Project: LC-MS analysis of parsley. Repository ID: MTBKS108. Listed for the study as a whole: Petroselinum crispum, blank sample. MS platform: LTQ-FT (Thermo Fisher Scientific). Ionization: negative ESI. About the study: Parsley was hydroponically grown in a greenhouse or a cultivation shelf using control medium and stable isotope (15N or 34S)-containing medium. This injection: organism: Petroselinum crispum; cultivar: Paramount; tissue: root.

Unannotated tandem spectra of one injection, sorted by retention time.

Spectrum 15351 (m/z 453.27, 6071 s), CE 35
pic 200.92 / 2 | pic 407.37 / 45 | pic 408.36 / 100 | pic 409.34 / 1 | pic 421.27 / 3 | pic 422.37 / 2 | pic 435.04 / 3 | pic 436.06 / 5 | pic 439.40 / 1

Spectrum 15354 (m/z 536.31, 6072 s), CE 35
pic 282.98 / 13 | pic 325.07 / 15 | pic 332.58 / 10 | pic 370.38 / 12 | pic 422.74 / 10 | pic 436.46 / 11 | pic 444.84 / 12 | pic 454.20 / 16 | pic 468.82 / 25 | pic 474.79 / 12 | pic 491.40 / 19 | pic 492.53 / 91 | pic 494.00 / 10 | pic 499.15 / 21 | pic 499.98 / 18 | pic 506.65 / 20 | pic 517.46 / 100 | pic 518.57 / 40 | pic 519.36 / 44 | pic 520.80 / 14 | pic 521.47 / 96 | pic 522.49 / 10

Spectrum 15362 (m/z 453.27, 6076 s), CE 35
pic 391.58 / 1 | pic 407.50 / 41 | pic 408.45 / 100 | pic 410.58 / 2 | pic 421.33 / 2 | pic 422.48 / 2 | pic 435.15 / 4 | pic 436.08 / 5

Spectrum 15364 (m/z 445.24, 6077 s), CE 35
pic 212.91 / 3 | pic 223.25 / 4 | pic 274.41 / 4 | pic 275.50 / 3 | pic 276.34 / 5 | pic 277.28 / 12 | pic 295.16 / 10 | pic 337.23 / 3 | pic 345.17 / 3 | pic 353.28 / 8 | pic 381.08 / 100 | pic 388.30 / 12 | pic 390.09 / 7 | pic 400.24 / 4 | pic 401.46 / 20 | pic 407.47 / 12 | pic 408.56 / 3 | pic 409.54 / 13 | pic 417.46 / 6 | pic 426.32 / 7 | pic 427.24 / 7 | pic 437.50 / 5

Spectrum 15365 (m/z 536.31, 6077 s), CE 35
pic 226.30 / 20 | pic 247.00 / 22 | pic 283.18 / 17 | pic 305.35 / 34 | pic 327.37 / 14 | pic 366.57 / 14 | pic 386.11 / 14 | pic 422.59 / 14 | pic 456.17 / 24 | pic 468.47 / 53 | pic 474.57 / 17 | pic 490.29 / 51 | pic 491.83 / 19 | pic 492.65 / 21 | pic 494.09 / 33 | pic 505.43 / 15 | pic 517.56 / 86 | pic 518.33 / 39 | pic 519.52 / 71 | pic 520.42 / 27 | pic 521.18 / 100 | pic 535.98 / 18

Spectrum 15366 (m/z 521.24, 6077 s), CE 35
pic 203.43 / 5 | pic 267.30 / 6 | pic 268.89 / 18 | pic 270.04 / 12 | pic 270.81 / 5 | pic 284.01 / 6 | pic 300.60 / 6 | pic 310.49 / 5 | pic 338.34 / 7 | pic 395.23 / 8 | pic 442.31 / 6 | pic 461.58 / 8 | pic 467.18 / 71 | pic 469.24 / 19 | pic 478.40 / 15 | pic 479.32 / 29 | pic 492.59 / 5 | pic 504.66 / 66 | pic 505.52 / 98 | pic 506.50 / 64 | pic 507.40 / 100 | pic 508.30 / 90

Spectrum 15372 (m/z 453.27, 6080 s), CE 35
pic 407.34 / 100 | pic 435.26 / 3

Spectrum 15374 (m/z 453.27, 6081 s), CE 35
pic 391.52 / 1 | pic 407.46 / 39 | pic 408.39 / 100 | pic 421.36 / 1 | pic 435.34 / 4 | pic 436.12 / 6

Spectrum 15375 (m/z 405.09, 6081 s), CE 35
pic 180.94 / 6 | pic 221.09 / 8 | pic 223.14 / 100 | pic 235.29 / 2 | pic 239.03 / 4 | pic 277.13 / 8 | pic 289.28 / 3 | pic 291.16 / 2 | pic 303.09 / 37 | pic 307.29 / 1 | pic 323.23 / 5 | pic 325.00 / 3 | pic 361.28 / 1 | pic 387.38 / 37 | pic 388.46 / 3 | pic 389.50 / 2

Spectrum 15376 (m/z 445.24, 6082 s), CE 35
pic 257.36 / 7 | pic 275.33 / 7 | pic 291.32 / 8 | pic 293.06 / 6 | pic 315.53 / 13 | pic 341.27 / 14 | pic 356.72 / 7 | pic 371.46 / 9 | pic 381.14 / 100 | pic 382.81 / 7 | pic 388.27 / 16 | pic 389.46 / 7 | pic 399.43 / 11 | pic 400.52 / 26 | pic 401.50 / 15 | pic 402.21 / 6 | pic 407.32 / 22 | pic 408.67 / 11 | pic 409.48 / 27 | pic 426.45 / 35 | pic 427.47 / 32 | pic 430.47 / 16

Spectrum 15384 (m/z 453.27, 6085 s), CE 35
pic 407.38 / 100 | pic 435.06 / 3

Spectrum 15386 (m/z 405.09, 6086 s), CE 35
pic 180.97 / 4 | pic 221.19 / 9 | pic 223.17 / 100 | pic 239.01 / 2 | pic 277.19 / 8 | pic 289.32 / 2 | pic 291.26 / 1 | pic 303.22 / 27 | pic 323.22 / 5 | pic 324.69 / 1 | pic 325.32 / 1 | pic 360.82 / 1 | pic 387.27 / 24 | pic 388.47 / 2 | pic 389.55 / 1

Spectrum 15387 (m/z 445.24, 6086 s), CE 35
pic 254.95 / 5 | pic 259.20 / 5 | pic 337.30 / 10 | pic 339.97 / 6 | pic 353.44 / 8 | pic 355.29 / 6 | pic 373.34 / 8 | pic 381.06 / 100 | pic 383.75 / 12 | pic 386.22 / 5 | pic 388.45 / 9 | pic 389.53 / 6 | pic 399.13 / 6 | pic 399.99 / 12 | pic 401.48 / 16 | pic 407.49 / 10 | pic 408.44 / 12 | pic 409.38 / 13 | pic 417.44 / 5 | pic 426.45 / 5 | pic 427.41 / 13 | pic 441.52 / 5

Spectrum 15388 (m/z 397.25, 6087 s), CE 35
pic 241.21 / 5 | pic 251.38 / 5 | pic 254.17 / 5 | pic 313.28 / 10 | pic 325.37 / 98 | pic 327.45 / 10 | pic 331.13 / 4 | pic 335.40 / 22 | pic 337.09 / 7 | pic 339.42 / 7 | pic 343.38 / 100 | pic 351.41 / 15 | pic 353.24 / 31 | pic 354.97 / 15 | pic 356.26 / 14 | pic 359.19 / 13 | pic 361.14 / 7 | pic 365.34 / 4 | pic 375.68 / 5 | pic 377.30 / 23 | pic 379.29 / 93 | pic 380.09 / 10

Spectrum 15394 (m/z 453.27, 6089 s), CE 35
pic 407.36 / 100 | pic 435.04 / 5

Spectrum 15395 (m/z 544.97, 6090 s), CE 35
pic 279.31 / 1 | pic 443.43 / 2 | pic 459.04 / 1 | pic 481.11 / 100 | pic 483.57 / 1 | pic 491.39 / 2 | pic 498.15 / 3 | pic 499.30 / 16 | pic 500.31 / 17 | pic 501.56 / 2 | pic 508.48 / 2 | pic 513.65 / 1 | pic 515.42 / 2 | pic 517.29 / 2 | pic 526.31 / 5 | pic 527.59 / 3 | pic 530.55 / 1 | pic 541.49 / 2

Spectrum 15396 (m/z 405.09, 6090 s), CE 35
pic 150.86 / 1 | pic 180.95 / 6 | pic 221.13 / 6 | pic 223.11 / 100 | pic 239.20 / 1 | pic 277.10 / 7 | pic 289.27 / 4 | pic 291.10 / 2 | pic 303.22 / 35 | pic 323.32 / 3 | pic 324.91 / 2 | pic 361.43 / 1 | pic 387.37 / 33 | pic 388.27 / 4 | pic 389.51 / 2

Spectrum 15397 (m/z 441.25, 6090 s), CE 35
pic 213.11 / 19 | pic 222.43 / 12 | pic 316.13 / 17 | pic 330.48 / 12 | pic 353.59 / 12 | pic 373.24 / 14 | pic 383.35 / 29 | pic 387.47 / 93 | pic 388.64 / 36 | pic 390.65 / 21 | pic 397.46 / 29 | pic 398.21 / 25 | pic 399.27 / 100 | pic 400.20 / 95 | pic 407.50 / 61 | pic 408.57 / 52 | pic 415.07 / 18 | pic 425.23 / 31 | pic 426.30 / 19 | pic 427.44 / 18 | pic 429.65 / 19 | pic 439.47 / 23

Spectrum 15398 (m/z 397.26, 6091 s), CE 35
pic 217.04 / 9 | pic 245.31 / 18 | pic 251.22 / 6 | pic 274.31 / 7 | pic 283.47 / 7 | pic 295.44 / 5 | pic 313.12 / 7 | pic 324.29 / 6 | pic 325.39 / 100 | pic 329.28 / 5 | pic 335.39 / 24 | pic 343.30 / 71 | pic 351.33 / 7 | pic 353.31 / 26 | pic 359.24 / 9 | pic 361.11 / 19 | pic 361.78 / 7 | pic 365.73 / 7 | pic 367.40 / 5 | pic 377.32 / 14 | pic 379.45 / 87 | pic 383.11 / 6

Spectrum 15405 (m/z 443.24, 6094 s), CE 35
pic 185.30 / 10 | pic 239.25 / 11 | pic 255.38 / 16 | pic 259.27 / 11 | pic 273.37 / 8 | pic 292.42 / 10 | pic 304.54 / 9 | pic 353.30 / 7 | pic 358.23 / 9 | pic 371.52 / 20 | pic 375.63 / 8 | pic 383.37 / 8 | pic 387.40 / 53 | pic 388.87 / 7 | pic 399.40 / 100 | pic 407.44 / 76 | pic 415.41 / 30 | pic 424.44 / 31 | pic 425.36 / 38 | pic 428.11 / 8 | pic 437.21 / 9 | pic 443.52 / 9

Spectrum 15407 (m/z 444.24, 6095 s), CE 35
pic 263.15 / 14 | pic 277.19 / 21 | pic 326.40 / 12 | pic 338.75 / 12 | pic 353.40 / 12 | pic 354.29 / 26 | pic 358.23 / 22 | pic 365.61 / 11 | pic 371.56 / 14 | pic 381.36 / 11 | pic 387.36 / 100 | pic 388.59 / 53 | pic 389.48 / 24 | pic 398.37 / 34 | pic 399.50 / 73 | pic 400.31 / 36 | pic 408.38 / 49 | pic 413.49 / 11 | pic 415.84 / 32 | pic 425.72 / 52 | pic 426.65 / 14 | pic 428.40 / 16

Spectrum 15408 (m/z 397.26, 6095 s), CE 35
pic 200.11 / 7 | pic 245.23 / 70 | pic 271.32 / 8 | pic 277.17 / 5 | pic 295.15 / 10 | pic 313.22 / 7 | pic 321.72 / 6 | pic 325.27 / 100 | pic 326.31 / 7 | pic 327.36 / 7 | pic 335.42 / 10 | pic 337.46 / 5 | pic 343.37 / 88 | pic 351.37 / 9 | pic 353.24 / 52 | pic 354.25 / 8 | pic 355.76 / 5 | pic 361.27 / 14 | pic 375.31 / 5 | pic 377.48 / 19 | pic 378.78 / 6 | pic 379.41 / 47

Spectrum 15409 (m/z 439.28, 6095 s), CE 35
pic 157.19 / 11 | pic 209.07 / 8 | pic 210.20 / 7 | pic 253.51 / 6 | pic 274.03 / 10 | pic 297.35 / 10 | pic 310.24 / 10 | pic 318.45 / 10 | pic 325.33 / 8 | pic 353.39 / 7 | pic 366.12 / 21 | pic 377.38 / 17 | pic 379.53 / 9 | pic 381.45 / 8 | pic 385.06 / 8 | pic 393.63 / 8 | pic 395.22 / 44 | pic 396.30 / 9 | pic 403.36 / 10 | pic 411.54 / 11 | pic 421.42 / 100 | pic 422.57 / 13

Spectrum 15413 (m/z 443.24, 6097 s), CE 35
pic 237.39 / 8 | pic 254.21 / 8 | pic 277.35 / 19 | pic 283.23 / 9 | pic 317.31 / 9 | pic 335.28 / 14 | pic 343.34 / 9 | pic 353.28 / 32 | pic 355.35 / 10 | pic 357.31 / 40 | pic 369.11 / 7 | pic 371.20 / 10 | pic 375.47 / 10 | pic 382.00 / 10 | pic 387.42 / 40 | pic 389.17 / 13 | pic 397.28 / 8 | pic 398.46 / 29 | pic 399.51 / 100 | pic 407.38 / 96 | pic 425.01 / 59 | pic 437.16 / 12

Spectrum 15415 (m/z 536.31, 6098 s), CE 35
pic 259.94 / 18 | pic 276.39 / 32 | pic 283.32 / 23 | pic 286.82 / 21 | pic 293.24 / 19 | pic 298.10 / 24 | pic 368.27 / 27 | pic 387.39 / 14 | pic 407.44 / 15 | pic 456.28 / 13 | pic 457.53 / 30 | pic 472.37 / 13 | pic 474.38 / 61 | pic 485.10 / 30 | pic 490.62 / 33 | pic 491.62 / 59 | pic 492.28 / 17 | pic 500.35 / 23 | pic 517.46 / 43 | pic 518.58 / 100 | pic 519.58 / 58 | pic 521.62 / 48

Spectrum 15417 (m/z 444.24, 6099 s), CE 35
pic 176.82 / 14 | pic 296.33 / 16 | pic 342.16 / 18 | pic 342.95 / 16 | pic 353.66 / 13 | pic 354.29 / 36 | pic 356.32 / 34 | pic 358.71 / 12 | pic 371.35 / 14 | pic 372.29 / 38 | pic 387.54 / 98 | pic 388.52 / 24 | pic 389.46 / 22 | pic 397.86 / 51 | pic 399.38 / 100 | pic 400.46 / 86 | pic 401.41 / 19 | pic 407.43 / 55 | pic 408.43 / 75 | pic 425.45 / 73 | pic 426.40 / 51 | pic 429.50 / 39

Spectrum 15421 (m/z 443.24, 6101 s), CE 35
pic 199.43 / 15 | pic 228.24 / 15 | pic 244.23 / 10 | pic 259.33 / 10 | pic 260.27 / 22 | pic 273.21 / 9 | pic 275.24 / 8 | pic 293.03 / 20 | pic 297.27 / 10 | pic 313.07 / 13 | pic 317.23 / 9 | pic 335.27 / 11 | pic 353.49 / 23 | pic 357.15 / 14 | pic 371.46 / 11 | pic 381.34 / 13 | pic 387.43 / 29 | pic 389.31 / 12 | pic 398.41 / 11 | pic 399.40 / 100 | pic 407.43 / 86 | pic 425.34 / 45

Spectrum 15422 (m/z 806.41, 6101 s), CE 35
pic 386.38 / 3 | pic 512.38 / 3 | pic 546.36 / 3 | pic 554.39 / 3 | pic 564.30 / 4 | pic 640.40 / 5 | pic 646.61 / 4 | pic 680.42 / 3 | pic 684.63 / 4 | pic 710.51 / 12 | pic 717.92 / 3 | pic 728.50 / 26 | pic 744.37 / 4 | pic 754.57 / 6 | pic 758.81 / 12 | pic 759.53 / 100 | pic 760.57 / 11 | pic 761.95 / 7 | pic 762.58 / 32 | pic 772.41 / 13 | pic 777.25 / 4 | pic 788.46 / 13

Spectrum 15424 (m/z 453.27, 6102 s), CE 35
pic 407.37 / 30 | pic 408.39 / 100 | pic 435.58 / 5 | pic 436.43 / 2

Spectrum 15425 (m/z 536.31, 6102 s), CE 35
pic 248.14 / 8 | pic 323.16 / 9 | pic 352.80 / 8 | pic 390.44 / 11 | pic 394.22 / 8 | pic 396.63 / 13 | pic 422.21 / 8 | pic 435.57 / 8 | pic 465.48 / 7 | pic 468.40 / 17 | pic 473.39 / 8 | pic 474.50 / 13 | pic 490.20 / 9 | pic 492.00 / 31 | pic 498.37 / 7 | pic 499.19 / 8 | pic 509.23 / 8 | pic 518.22 / 100 | pic 519.46 / 35 | pic 520.57 / 17 | pic 521.52 / 69 | pic 536.62 / 10

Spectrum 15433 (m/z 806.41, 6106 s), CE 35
pic 512.30 / 6 | pic 550.37 / 2 | pic 564.19 / 6 | pic 602.54 / 3 | pic 640.40 / 6 | pic 646.56 / 3 | pic 653.64 / 3 | pic 666.56 / 4 | pic 680.29 / 3 | pic 710.54 / 12 | pic 713.56 / 3 | pic 728.45 / 22 | pic 744.50 / 4 | pic 754.44 / 7 | pic 758.86 / 12 | pic 759.52 / 100 | pic 760.48 / 11 | pic 761.95 / 3 | pic 762.58 / 31 | pic 772.52 / 20 | pic 777.34 / 5 | pic 788.34 / 21

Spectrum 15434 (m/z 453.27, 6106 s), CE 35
pic 407.45 / 46 | pic 408.38 / 100 | pic 435.25 / 5 | pic 436.15 / 4

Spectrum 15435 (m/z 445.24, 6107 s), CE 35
pic 283.04 / 5 | pic 313.34 / 5 | pic 316.74 / 5 | pic 343.60 / 6 | pic 353.29 / 11 | pic 357.26 / 6 | pic 365.37 / 6 | pic 381.01 / 100 | pic 384.50 / 9 | pic 387.30 / 5 | pic 389.51 / 8 | pic 390.57 / 7 | pic 398.40 / 5 | pic 400.44 / 21 | pic 401.41 / 32 | pic 407.44 / 19 | pic 408.59 / 22 | pic 409.49 / 8 | pic 417.73 / 6 | pic 427.41 / 11 | pic 439.26 / 10 | pic 440.24 / 6

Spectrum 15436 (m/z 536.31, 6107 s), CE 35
pic 225.50 / 27 | pic 227.11 / 19 | pic 253.95 / 16 | pic 259.94 / 15 | pic 283.34 / 25 | pic 332.16 / 14 | pic 392.00 / 13 | pic 399.40 / 17 | pic 417.36 / 30 | pic 456.59 / 16 | pic 468.49 / 21 | pic 478.28 / 14 | pic 491.54 / 19 | pic 492.71 / 54 | pic 498.41 / 18 | pic 500.50 / 21 | pic 515.56 / 18 | pic 517.46 / 75 | pic 518.46 / 39 | pic 519.62 / 100 | pic 521.31 / 96 | pic 529.28 / 13

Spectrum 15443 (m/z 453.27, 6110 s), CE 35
pic 407.34 / 100 | pic 435.02 / 5

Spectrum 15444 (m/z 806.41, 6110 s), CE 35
pic 468.47 / 2 | pic 474.14 / 2 | pic 512.27 / 6 | pic 546.24 / 2 | pic 564.32 / 4 | pic 584.55 / 2 | pic 632.35 / 2 | pic 640.35 / 4 | pic 646.44 / 2 | pic 653.57 / 3 | pic 666.44 / 3 | pic 680.22 / 2 | pic 710.56 / 10 | pic 728.53 / 20 | pic 744.40 / 5 | pic 754.42 / 8 | pic 759.45 / 100 | pic 760.50 / 14 | pic 762.46 / 28 | pic 772.46 / 15 | pic 777.12 / 6 | pic 788.30 / 21

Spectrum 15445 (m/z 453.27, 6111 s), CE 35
pic 407.34 / 9 | pic 408.38 / 100 | pic 435.35 / 1 | pic 436.08 / 4

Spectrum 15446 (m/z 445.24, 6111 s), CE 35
pic 192.96 / 11 | pic 217.00 / 7 | pic 346.29 / 10 | pic 356.21 / 6 | pic 357.63 / 6 | pic 381.10 / 100 | pic 382.17 / 6 | pic 383.27 / 8 | pic 388.50 / 10 | pic 389.44 / 6 | pic 398.03 / 6 | pic 399.52 / 9 | pic 400.57 / 29 | pic 401.56 / 22 | pic 407.33 / 28 | pic 408.43 / 6 | pic 409.43 / 24 | pic 426.64 / 7 | pic 427.31 / 30 | pic 430.24 / 16 | pic 437.25 / 8 | pic 439.08 / 6

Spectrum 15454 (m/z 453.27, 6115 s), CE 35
pic 407.33 / 100 | pic 435.21 / 4

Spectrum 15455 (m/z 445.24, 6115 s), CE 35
pic 332.13 / 5 | pic 338.40 / 4 | pic 355.27 / 12 | pic 357.23 / 5 | pic 381.15 / 100 | pic 383.08 / 5 | pic 385.55 / 6 | pic 387.44 / 5 | pic 388.33 / 7 | pic 389.23 / 9 | pic 400.58 / 41 | pic 401.55 / 57 | pic 402.70 / 11 | pic 407.43 / 21 | pic 408.45 / 17 | pic 409.08 / 8 | pic 417.49 / 12 | pic 426.08 / 5 | pic 427.28 / 35 | pic 429.48 / 4 | pic 437.29 / 6 | pic 439.41 / 5

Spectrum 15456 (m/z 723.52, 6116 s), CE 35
pic 253.46 / 22 | pic 297.28 / 53 | pic 314.98 / 48 | pic 335.22 / 27 | pic 387.51 / 80 | pic 411.02 / 58 | pic 457.46 / 21 | pic 491.43 / 21 | pic 503.24 / 21 | pic 505.28 / 34 | pic 507.65 / 21 | pic 527.40 / 33 | pic 535.49 / 26 | pic 599.17 / 32 | pic 604.86 / 36 | pic 677.51 / 66 | pic 679.36 / 77 | pic 684.77 / 31 | pic 687.10 / 41 | pic 691.48 / 23 | pic 705.59 / 100 | pic 723.47 / 30

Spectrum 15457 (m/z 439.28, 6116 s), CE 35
pic 204.82 / 3 | pic 209.17 / 3 | pic 209.97 / 6 | pic 327.31 / 4 | pic 351.38 / 9 | pic 368.24 / 6 | pic 369.22 / 3 | pic 377.56 / 11 | pic 379.42 / 11 | pic 393.41 / 3 | pic 394.51 / 3 | pic 395.45 / 21 | pic 396.38 / 5 | pic 397.49 / 9 | pic 403.42 / 6 | pic 405.60 / 5 | pic 409.39 / 3 | pic 411.31 / 4 | pic 419.62 / 5 | pic 421.30 / 100 | pic 422.37 / 6 | pic 423.32 / 3

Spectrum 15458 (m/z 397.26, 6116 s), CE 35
pic 169.16 / 15 | pic 233.19 / 7 | pic 235.08 / 8 | pic 245.45 / 7 | pic 261.13 / 7 | pic 269.32 / 16 | pic 292.32 / 9 | pic 313.01 / 10 | pic 318.98 / 7 | pic 325.39 / 77 | pic 329.29 / 10 | pic 335.41 / 24 | pic 337.09 / 8 | pic 343.38 / 100 | pic 351.36 / 9 | pic 352.99 / 20 | pic 353.88 / 18 | pic 361.15 / 16 | pic 367.38 / 10 | pic 377.43 / 10 | pic 379.39 / 74 | pic 382.31 / 6

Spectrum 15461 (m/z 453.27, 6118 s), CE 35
pic 407.39 / 100 | pic 435.08 / 4

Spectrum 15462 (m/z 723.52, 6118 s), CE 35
pic 253.33 / 96 | pic 279.57 / 15 | pic 297.32 / 37 | pic 314.94 / 26 | pic 315.54 / 27 | pic 343.36 / 15 | pic 387.38 / 35 | pic 455.39 / 14 | pic 469.87 / 19 | pic 485.50 / 21 | pic 541.75 / 15 | pic 553.73 / 14 | pic 595.69 / 36 | pic 603.89 / 19 | pic 627.47 / 17 | pic 638.84 / 15 | pic 651.41 / 53 | pic 662.88 / 15 | pic 663.77 / 24 | pic 679.26 / 81 | pic 691.18 / 13 | pic 705.62 / 100

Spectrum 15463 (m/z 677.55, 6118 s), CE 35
pic 286.35 / 12 | pic 309.62 / 16 | pic 351.10 / 15 | pic 381.33 / 100 | pic 471.55 / 12 | pic 501.24 / 13 | pic 510.49 / 17 | pic 567.43 / 20 | pic 578.61 / 17 | pic 579.69 / 13 | pic 589.93 / 21 | pic 592.96 / 16 | pic 613.27 / 53 | pic 615.43 / 36 | pic 631.37 / 38 | pic 632.87 / 14 | pic 633.67 / 99 | pic 634.65 / 15 | pic 641.81 / 23 | pic 645.51 / 60 | pic 659.49 / 19 | pic 660.27 / 27

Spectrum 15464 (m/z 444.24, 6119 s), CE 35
pic 179.01 / 5 | pic 259.26 / 7 | pic 273.39 / 7 | pic 337.44 / 7 | pic 345.27 / 5 | pic 353.35 / 7 | pic 354.45 / 5 | pic 371.50 / 5 | pic 372.35 / 5 | pic 379.30 / 7 | pic 385.38 / 5 | pic 387.35 / 23 | pic 388.64 / 14 | pic 389.44 / 6 | pic 398.62 / 24 | pic 399.43 / 100 | pic 400.42 / 56 | pic 407.19 / 9 | pic 408.39 / 18 | pic 425.33 / 14 | pic 426.44 / 21 | pic 437.13 / 5

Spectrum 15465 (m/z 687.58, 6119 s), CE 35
pic 289.44 / 1 | pic 329.33 / 1 | pic 341.18 / 1 | pic 447.19 / 2 | pic 463.45 / 1 | pic 490.88 / 1 | pic 517.64 / 1 | pic 556.74 / 1 | pic 597.18 / 2 | pic 609.57 / 1 | pic 625.57 / 3 | pic 626.83 / 2 | pic 627.70 / 1 | pic 631.51 / 3 | pic 641.67 / 100 | pic 644.20 / 4 | pic 652.53 / 2 | pic 668.89 / 2 | pic 669.67 / 3 | pic 670.64 / 2

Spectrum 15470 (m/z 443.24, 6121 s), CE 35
pic 227.26 / 9 | pic 228.24 / 8 | pic 259.38 / 14 | pic 260.34 / 28 | pic 299.47 / 7 | pic 313.44 / 15 | pic 337.39 / 9 | pic 353.40 / 10 | pic 363.50 / 6 | pic 371.25 / 6 | pic 381.19 / 6 | pic 384.38 / 6 | pic 386.72 / 7 | pic 387.48 / 25 | pic 396.27 / 17 | pic 398.35 / 12 | pic 399.46 / 100 | pic 407.37 / 85 | pic 415.61 / 7 | pic 424.52 / 15 | pic 425.37 / 38 | pic 437.30 / 6

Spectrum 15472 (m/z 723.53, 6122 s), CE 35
pic 253.09 / 78 | pic 279.08 / 27 | pic 297.04 / 35 | pic 315.25 / 49 | pic 387.40 / 100 | pic 479.26 / 30 | pic 499.76 / 30 | pic 507.31 / 27 | pic 526.41 / 37 | pic 572.34 / 33 | pic 637.83 / 26 | pic 638.67 / 27 | pic 649.83 / 62 | pic 651.50 / 45 | pic 661.47 / 57 | pic 676.51 / 37 | pic 679.11 / 51 | pic 685.39 / 88 | pic 687.63 / 57 | pic 704.92 / 51 | pic 705.64 / 47 | pic 707.81 / 61

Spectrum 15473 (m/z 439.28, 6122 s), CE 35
pic 159.86 / 3 | pic 210.20 / 3 | pic 228.99 / 2 | pic 241.16 / 3 | pic 269.27 / 3 | pic 311.33 / 4 | pic 343.21 / 5 | pic 353.87 / 7 | pic 367.40 / 3 | pic 370.32 / 4 | pic 374.97 / 6 | pic 377.23 / 6 | pic 379.19 / 7 | pic 381.29 / 9 | pic 393.52 / 12 | pic 394.34 / 6 | pic 395.40 / 29 | pic 396.45 / 5 | pic 401.18 / 3 | pic 403.20 / 11 | pic 420.76 / 16 | pic 421.43 / 100

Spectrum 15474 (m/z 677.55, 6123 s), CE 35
pic 342.97 / 15 | pic 381.27 / 66 | pic 395.26 / 18 | pic 474.56 / 13 | pic 485.73 / 14 | pic 519.80 / 17 | pic 524.31 / 14 | pic 593.02 / 26 | pic 601.68 / 30 | pic 605.87 / 14 | pic 613.04 / 59 | pic 615.67 / 59 | pic 619.17 / 30 | pic 621.57 / 14 | pic 631.33 / 22 | pic 633.37 / 37 | pic 634.31 / 16 | pic 641.50 / 25 | pic 645.43 / 38 | pic 659.52 / 100 | pic 660.17 / 19 | pic 662.38 / 57

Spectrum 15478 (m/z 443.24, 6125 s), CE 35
pic 173.10 / 12 | pic 228.32 / 8 | pic 243.07 / 11 | pic 259.31 / 34 | pic 260.28 / 20 | pic 285.16 / 9 | pic 292.85 / 8 | pic 316.72 / 10 | pic 335.32 / 15 | pic 339.37 / 13 | pic 353.09 / 21 | pic 358.20 / 12 | pic 381.35 / 23 | pic 387.39 / 43 | pic 389.48 / 14 | pic 396.60 / 9 | pic 397.26 / 8 | pic 398.41 / 31 | pic 399.48 / 86 | pic 407.31 / 100 | pic 424.29 / 24 | pic 425.42 / 65

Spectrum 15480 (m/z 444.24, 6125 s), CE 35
pic 204.21 / 12 | pic 261.26 / 18 | pic 293.80 / 12 | pic 341.29 / 14 | pic 354.38 / 23 | pic 373.12 / 30 | pic 385.30 / 31 | pic 387.42 / 87 | pic 389.19 / 14 | pic 392.26 / 14 | pic 398.14 / 26 | pic 399.41 / 77 | pic 400.46 / 67 | pic 407.33 / 36 | pic 408.49 / 77 | pic 413.32 / 15 | pic 415.43 / 14 | pic 416.47 / 28 | pic 425.39 / 100 | pic 426.47 / 18 | pic 427.42 / 12 | pic 428.81 / 13

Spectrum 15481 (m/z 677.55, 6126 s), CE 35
pic 269.22 / 10 | pic 355.50 / 11 | pic 365.23 / 5 | pic 381.24 / 50 | pic 401.46 / 5 | pic 417.60 / 5 | pic 509.24 / 6 | pic 529.22 / 7 | pic 583.61 / 8 | pic 593.13 / 70 | pic 601.04 / 7 | pic 603.47 / 6 | pic 604.79 / 10 | pic 613.16 / 100 | pic 615.75 / 15 | pic 623.12 / 9 | pic 631.35 / 12 | pic 633.44 / 26 | pic 634.44 / 5 | pic 643.45 / 11 | pic 645.51 / 7 | pic 659.72 / 43

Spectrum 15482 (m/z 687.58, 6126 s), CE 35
pic 305.43 / 1 | pic 383.38 / 1 | pic 407.52 / 1 | pic 421.26 / 1 | pic 461.59 / 1 | pic 497.56 / 1 | pic 507.21 / 1 | pic 582.64 / 1 | pic 603.07 / 2 | pic 641.65 / 100 | pic 642.39 / 2 | pic 651.25 / 2 | pic 653.61 / 2 | pic 665.39 / 2 | pic 669.04 / 5 | pic 670.08 / 5 | pic 671.79 / 1 | pic 687.64 / 5

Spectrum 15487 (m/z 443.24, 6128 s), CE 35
pic 241.28 / 10 | pic 259.14 / 17 | pic 260.24 / 10 | pic 289.25 / 9 | pic 337.51 / 8 | pic 348.35 / 11 | pic 353.44 / 11 | pic 355.39 / 31 | pic 357.06 / 9 | pic 371.31 / 11 | pic 383.34 / 12 | pic 385.29 / 9 | pic 387.41 / 40 | pic 389.36 / 24 | pic 396.74 / 14 | pic 398.80 / 40 | pic 399.49 / 46 | pic 407.45 / 100 | pic 412.99 / 8 | pic 413.59 / 12 | pic 424.34 / 11 | pic 425.44 / 57

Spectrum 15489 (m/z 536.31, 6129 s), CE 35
pic 236.02 / 14 | pic 287.21 / 22 | pic 297.52 / 14 | pic 365.45 / 19 | pic 394.59 / 14 | pic 441.40 / 11 | pic 450.25 / 27 | pic 474.26 / 15 | pic 484.48 / 17 | pic 490.39 / 26 | pic 491.31 / 100 | pic 492.61 / 60 | pic 498.48 / 45 | pic 500.25 / 21 | pic 501.20 / 13 | pic 515.06 / 23 | pic 517.37 / 30 | pic 518.23 / 69 | pic 519.40 / 66 | pic 521.33 / 94 | pic 522.42 / 20 | pic 536.19 / 11

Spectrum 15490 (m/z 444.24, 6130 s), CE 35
pic 260.11 / 10 | pic 289.46 / 8 | pic 292.24 / 15 | pic 294.43 / 10 | pic 341.04 / 7 | pic 355.71 / 10 | pic 356.59 / 12 | pic 363.49 / 9 | pic 370.54 / 10 | pic 372.39 / 13 | pic 385.03 / 8 | pic 387.41 / 16 | pic 388.26 / 26 | pic 389.48 / 8 | pic 399.47 / 100 | pic 400.36 / 35 | pic 407.63 / 22 | pic 408.35 / 14 | pic 415.25 / 7 | pic 425.41 / 25 | pic 426.36 / 23 | pic 429.45 / 8

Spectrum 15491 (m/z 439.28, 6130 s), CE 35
pic 187.06 / 5 | pic 275.50 / 7 | pic 285.13 / 4 | pic 319.42 / 7 | pic 320.94 / 6 | pic 328.59 / 5 | pic 349.32 / 8 | pic 357.37 / 6 | pic 359.72 / 9 | pic 367.48 / 13 | pic 381.29 / 12 | pic 392.47 / 9 | pic 393.30 / 7 | pic 394.42 / 7 | pic 395.37 / 22 | pic 400.94 / 4 | pic 403.30 / 8 | pic 407.58 / 5 | pic 409.64 / 13 | pic 411.50 / 13 | pic 421.37 / 100 | pic 422.33 / 10
